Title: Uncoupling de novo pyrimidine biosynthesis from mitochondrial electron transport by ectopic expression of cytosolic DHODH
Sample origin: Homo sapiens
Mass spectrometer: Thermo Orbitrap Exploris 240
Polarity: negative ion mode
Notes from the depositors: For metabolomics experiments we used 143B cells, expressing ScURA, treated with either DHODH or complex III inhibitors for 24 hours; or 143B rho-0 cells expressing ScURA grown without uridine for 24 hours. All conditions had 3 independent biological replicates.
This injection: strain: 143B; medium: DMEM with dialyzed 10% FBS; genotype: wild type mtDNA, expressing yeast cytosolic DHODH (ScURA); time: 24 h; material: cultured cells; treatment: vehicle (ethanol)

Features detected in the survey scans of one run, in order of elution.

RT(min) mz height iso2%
6.73 786.999 1.5e5 -
6.73 217.052 7.8e4 -
6.73 82.030 6.9e4 -
6.73 76.970 6.8e4 -
6.73 199.061 4.5e4 -
6.73 369.098 4.4e4 -
6.75 195.976 3.4e5 -
6.75 211.001 1.8e5 -
6.75 696.664 1.6e5 -
6.75 292.213 1.4e5 -
6.75 497.659 1.0e5 -
6.75 409.985 8.2e4 -
6.76 160.842 1.1e6 -
6.76 197.808 9.0e5 -
6.76 162.839 7.8e5 -
6.76 195.811 6.5e5 -
6.76 199.805 5.0e5 -
6.76 164.840 3.7e5 -
6.76 164.836 3.1e5 -
6.76 802.004 1.1e5 -
6.76 677.665 9.1e4 -
6.76 786.001 7.2e4 -
6.78 293.207 2.4e5 -
6.78 697.995 1.0e5 -
6.78 782.339 9.0e4 -
6.79 89.024 1.4e6 -
6.79 117.019 1.3e6 -
6.79 319.241 7.0e5 -
6.79 321.238 2.6e5 -
6.79 197.973 1.5e5 -
6.79 329.483 8.0e4 -
6.79 307.205 7.8e4 -
6.79 354.985 7.5e4 -
6.79 169.051 6.2e4 -
6.81 165.041 3.0e5 -
6.81 694.001 1.7e5 -
6.81 362.969 1.4e5 -
6.81 192.051 1.1e5 -
6.81 622.998 9.4e4 -
6.81 678.995 9.4e4 -
6.81 605.662 9.0e4 -
6.81 781.008 7.7e4 -
6.81 199.000 7.2e4 -
6.81 112.040 6.2e4 -
6.82 140.976 2.8e5 -
6.82 498.990 1.5e5 -
6.82 191.067 1.4e5 -
6.82 498.324 1.1e5 -
6.82 318.980 1.0e5 -
6.82 330.481 8.2e4 -
6.82 241.181 7.7e4 -
6.82 307.186 7.4e4 -
6.82 289.194 5.0e4 -
6.84 74.940 3.7e5 -
6.84 142.973 3.1e5 -
6.84 212.979 2.1e5 -
6.84 837.340 2.0e5 -
6.84 676.999 1.3e5 -
6.84 144.970 1.2e5 -
6.84 303.980 9.6e4 -
6.84 835.343 9.0e4 -
6.84 640.998 8.8e4 -
6.84 322.241 7.5e4 -
6.84 383.114 6.9e4 -
6.86 89.024 1.5e6 -
6.86 68.996 1.2e6 -
6.86 87.009 9.9e5 -
6.86 291.210 6.9e5 -
6.86 87.973 2.0e5 -
6.86 695.998 2.0e5 -
6.86 305.189 2.0e5 -
6.86 785.003 1.9e5 -
6.86 693.335 1.9e5 -
6.86 320.244 1.7e5 -
6.86 839.337 1.5e5 -
6.86 301.983 8.4e4 -
6.86 444.972 7.6e4 -
6.87 333.220 1.1e5 -
6.87 248.979 8.0e4 -
6.87 597.494 5.9e4 -
6.87 213.113 5.7e4 -
6.89 215.033 1.4e6 -
6.89 168.989 2.8e5 -
6.89 193.979 2.1e5 -
6.89 160.842 2.0e5 -
6.89 695.332 1.9e5 -
6.89 783.672 1.3e5 -
6.89 89.970 1.3e5 -
6.89 404.056 1.2e5 -
6.89 466.970 8.5e4 -
6.90 162.982 1.1e6 -
6.90 118.993 4.6e5 -
6.90 623.996 9.3e4 -
6.92 128.035 7.3e5 -
6.92 838.006 2.4e5 -
6.92 694.667 2.2e5 -
6.92 676.334 1.1e5 -
6.93 174.957 1.0e6 -
6.93 88.004 7.6e5 -
6.93 131.046 4.1e5 -
6.93 84.991 3.1e5 -
6.93 840.003 1.4e5 -
6.93 128.892 9.0e4 -
6.95 164.840 1.3e6 -
6.95 162.842 1.2e6 -
6.95 165.837 8.0e5 -
6.95 163.840 5.9e5 -
6.95 347.102 4.5e5 -
6.95 166.835 4.0e5 -
6.95 202.083 3.7e5 -
6.95 418.112 3.6e5 -
6.95 320.092 3.3e5 -
6.95 164.838 2.9e5 -
6.95 218.078 2.7e5 -
6.95 167.834 2.4e5 -
6.95 200.806 2.0e5 -
6.95 78.959 2.0e5 -
6.95 96.922 1.8e5 -
6.95 168.832 1.7e5 -
6.95 270.216 1.7e5 -
6.95 169.098 1.6e5 -
6.95 211.083 1.4e5 -
6.95 143.108 1.3e5 -
6.96 344.075 8.1e5 -
6.96 290.088 6.9e5 -
6.96 115.040 6.4e5 -
6.96 171.103 5.3e5 -
6.96 326.065 5.0e5 -
6.96 208.935 4.0e5 -
6.96 348.087 2.8e5 -
6.96 346.072 2.6e5 -
6.96 328.169 2.6e5 -
6.96 198.809 2.2e5 -
6.96 99.045 1.8e5 -
6.96 242.104 1.4e5 -
6.96 247.061 1.3e5 -
6.98 275.054 1.0e6 -
6.98 281.249 4.7e5 -
6.98 185.118 3.3e5 -
6.98 143.071 3.2e5 -
6.98 305.045 2.9e5 -
6.98 171.066 2.8e5 -
6.98 269.249 2.7e5 -
6.98 255.224 2.5e5 -
6.98 72.993 2.3e5 -
6.98 239.077 1.9e5 -
6.98 254.221 1.8e5 -
6.98 99.009 1.7e5 -
6.98 159.066 1.7e5 -
6.98 187.098 1.6e5 -
6.98 304.016 1.6e5 -
7.00 269.212 7.6e5 -
7.00 61.000 5.8e5 -
7.00 366.057 4.9e5 -
7.00 60.986 4.6e5 -
7.00 116.035 2.9e5 -
7.00 129.019 1.9e5 -
7.00 169.834 1.2e5 -
7.00 157.051 1.2e5 -
7.01 129.056 7.2e5 -
7.01 202.072 6.5e5 -
7.01 227.202 5.8e5 -
7.01 60.990 4.6e5 -
7.01 277.051 4.4e5 -
7.01 187.061 1.9e5 -
7.01 113.989 1.6e5 -
7.01 189.077 1.5e5 -
7.01 227.165 1.1e5 -
7.03 118.051 9.4e5 -
7.03 60.991 5.8e5 -
7.03 257.240 5.4e5 -
7.03 61.004 2.3e5 -
7.03 60.989 2.2e5 -
7.04 808.118 5.1e5 -
7.04 297.243 3.6e5 -
7.04 254.698 2.7e5 -
7.04 185.082 2.3e5 -
7.04 145.051 2.3e5 -
7.04 215.056 1.6e5 -
7.04 283.192 1.4e5 -
7.06 403.555 8.8e5 -
7.06 171.139 5.2e5 -
7.06 241.217 4.1e5 -
7.06 60.981 1.9e5 -
7.07 231.099 5.6e5 -
7.07 115.004 3.3e5 -
7.07 85.029 2.8e5 -
7.07 352.027 2.2e5 -
7.07 532.106 2.1e5 -
7.07 295.007 2.1e5 -
7.07 114.020 1.6e5 -
7.09 293.010 3.8e5 -
7.09 233.043 1.8e5 -
7.10 165.040 1.3e6 -
7.10 157.087 3.5e5 -
7.10 199.134 3.3e5 -
7.10 329.006 2.6e5 -
7.10 213.186 2.0e5 -
7.12 101.024 9.8e5 -
7.12 176.010 9.5e5 -
7.12 294.069 5.2e5 -
7.12 226.863 5.1e5 -
7.12 219.034 4.0e5 -
7.12 215.023 2.0e5 -
7.13 199.170 6.2e5 -
7.13 253.217 5.5e5 -
7.13 200.054 4.9e5 -
7.13 178.007 4.3e5 -
7.13 215.027 3.9e5 -
7.13 115.076 1.5e5 -
7.13 330.003 1.5e5 -
7.15 259.091 1.5e6 -
7.15 74.025 1.3e6 -
7.15 412.086 7.4e5 -
7.15 293.029 2.8e5 -
7.15 329.139 2.8e5 -
7.15 285.271 2.2e5 -
7.15 130.087 1.6e5 -
7.17 306.100 3.0e5 -
7.17 212.054 3.0e5 -
7.17 414.082 2.5e5 -
7.17 433.112 2.4e5 -
7.17 516.194 2.1e5 -
7.17 367.112 2.0e5 -
7.17 669.190 2.0e5 -
7.17 166.994 1.8e5 -
7.17 215.129 1.2e5 -
7.18 124.007 1.3e6 -
7.18 161.057 4.1e5 -
7.18 347.074 3.3e5 -
7.18 213.150 2.2e5 -
7.20 163.062 3.0e5 -
7.20 312.047 2.2e5 -
7.20 118.993 1.7e5 -
7.20 131.071 1.5e5 -
7.21 242.080 1.5e6 -
7.21 118.050 5.3e5 -
7.21 239.140 3.5e5 -
7.21 577.198 2.5e5 -
7.21 428.214 2.2e5 -
7.21 549.175 2.1e5 -
7.23 165.019 1.0e6 -
7.23 166.054 8.7e5 -
7.23 197.022 7.3e5 -
7.23 60.999 5.5e5 -
7.23 78.959 3.2e5 -
7.23 103.999 2.3e5 -
7.23 237.134 1.5e5 -
7.24 328.117 1.1e6 -
7.24 256.096 9.3e5 -
7.24 381.110 8.8e5 -
7.24 126.003 3.0e5 -
7.24 638.204 2.4e5 -
7.24 185.155 2.3e5 -
7.26 116.929 7.4e5 -
7.26 278.981 7.4e5 -
7.26 316.117 5.5e5 -
7.26 226.049 1.8e5 -
7.27 377.085 4.5e5 -
7.27 693.261 2.4e5 -
7.27 346.126 2.4e5 -
7.27 169.098 2.2e5 -
7.29 436.158 1.3e6 -
7.29 304.071 5.5e5 -
7.29 192.988 3.1e5 -
7.29 95.014 2.7e5 -
7.29 121.030 2.4e5 -
7.29 281.161 1.6e5 -
7.29 183.103 1.5e5 -
7.31 149.046 4.2e5 -
7.32 145.062 1.1e6 -
7.32 119.035 9.2e5 -
7.32 360.122 5.2e5 -
7.32 307.115 5.0e5 -
7.32 298.109 2.1e5 -
7.32 187.098 1.9e5 -
7.32 100.986 1.4e5 -
7.32 95.980 1.3e5 -
7.34 387.164 5.5e5 -
7.34 349.161 2.6e5 -
7.34 401.075 2.2e5 -
7.35 366.108 8.2e5 -
7.35 417.187 7.0e5 -
7.35 85.030 5.4e5 -
7.35 130.062 4.8e5 -
7.35 268.104 2.4e5 -
7.35 271.228 2.4e5 -
7.35 381.101 1.6e5 -
7.37 161.046 1.3e6 -
7.37 310.126 1.3e6 -
7.37 143.035 8.5e5 -
7.37 277.033 8.4e5 -
7.37 547.168 8.4e5 -
7.37 60.987 6.7e5 -
7.37 368.108 4.6e5 -
7.37 383.100 2.9e5 -
7.37 546.172 2.9e5 -
7.37 171.066 2.8e5 -
7.37 199.134 2.0e5 -
7.37 153.017 2.0e5 -
7.37 325.185 1.6e5 -
7.37 242.103 1.1e5 -
7.38 131.035 6.5e5 -
7.38 188.068 4.6e5 -
7.38 83.014 1.9e5 -
7.38 684.083 1.2e5 -
7.40 242.052 1.3e6 -
7.40 75.009 1.2e6 -
7.40 115.040 4.8e5 -
7.40 282.065 3.8e5 -
7.40 188.093 2.2e5 -
7.40 141.017 2.2e5 -
7.40 261.059 2.1e5 -
7.40 116.035 1.6e5 -
7.41 188.056 1.4e6 -
7.41 237.124 8.4e5 -
7.41 157.123 3.7e5 -
7.41 249.109 3.0e5 -
7.41 293.176 2.3e5 -
7.41 377.001 1.8e5 -
7.41 237.134 1.5e5 -
7.43 842.165 7.0e5 -
7.43 508.121 3.7e5 -
7.43 241.012 2.8e5 -
7.43 257.078 2.4e5 -
7.43 752.134 2.3e5 -
7.43 99.009 1.9e5 -
7.44 309.109 4.5e5 -
7.44 341.108 4.0e5 -
7.44 173.046 2.6e5 -
7.44 87.045 1.9e5 -
7.44 103.999 1.7e5 -
7.46 434.134 2.9e5 -
7.46 147.030 1.6e5 -
7.48 101.061 1.4e6 -
7.48 496.109 4.8e5 -
7.48 457.167 4.6e5 -
7.48 76.519 2.6e5 -
7.48 563.179 2.2e5 -
7.49 481.163 3.7e5 -
7.49 482.040 1.9e5 -
7.51 127.051 1.2e6 -
7.51 404.053 1.8e5 -
7.52 182.964 5.8e5 -
7.52 657.124 2.0e5 -
7.54 474.127 2.4e5 -
7.54 329.087 2.1e5 -
7.55 60.986 5.3e5 -
7.55 60.999 4.7e5 -
7.55 145.069 2.0e5 -
7.57 145.065 9.1e5 -
7.57 493.119 7.9e5 -
7.57 109.041 2.7e5 -
7.57 243.039 2.2e5 -
7.58 356.149 5.9e5 -
7.60 508.065 4.4e5 -
7.60 347.050 3.8e5 -
7.60 495.115 3.4e5 -
7.60 61.000 2.8e5 -
7.62 146.059 9.5e5 -
7.62 184.961 2.2e5 -
7.62 271.228 1.9e5 -
7.62 181.038 1.6e5 -
7.63 91.022 7.5e5 -
7.63 167.044 6.4e5 -
7.63 226.864 5.6e5 -
7.63 830.152 3.1e5 -
7.63 653.139 2.6e5 -
7.63 228.099 2.4e5 -
7.63 116.072 2.3e5 -
7.63 193.035 2.2e5 -
7.65 98.025 5.6e5 -
7.65 319.027 4.5e5 -
7.65 73.567 3.4e5 -
7.66 218.067 7.5e5 -
7.66 76.519 4.9e5 -
7.68 121.041 8.7e5 -
7.68 257.078 2.8e5 -
7.68 96.977 2.7e5 -
7.68 389.113 2.6e5 -
7.68 308.066 1.9e5 -
7.69 328.128 7.5e5 -
7.69 433.103 6.2e5 -
7.69 76.970 6.0e5 -
7.69 487.178 4.4e5 -
7.69 95.980 4.0e5 -
7.71 321.087 7.8e5 -
7.71 288.066 5.4e5 -
7.71 482.040 2.3e5 -
7.71 314.097 2.2e5 -
7.72 669.080 2.2e5 -
7.72 99.009 1.8e5 -
7.74 635.142 1.1e6 -
7.74 306.065 9.9e5 -
7.74 76.520 6.2e5 -
7.74 306.092 4.3e5 -
7.74 223.028 1.3e5 -
7.76 341.108 1.2e6 -
7.76 306.086 6.8e5 -
7.76 361.996 3.8e5 -
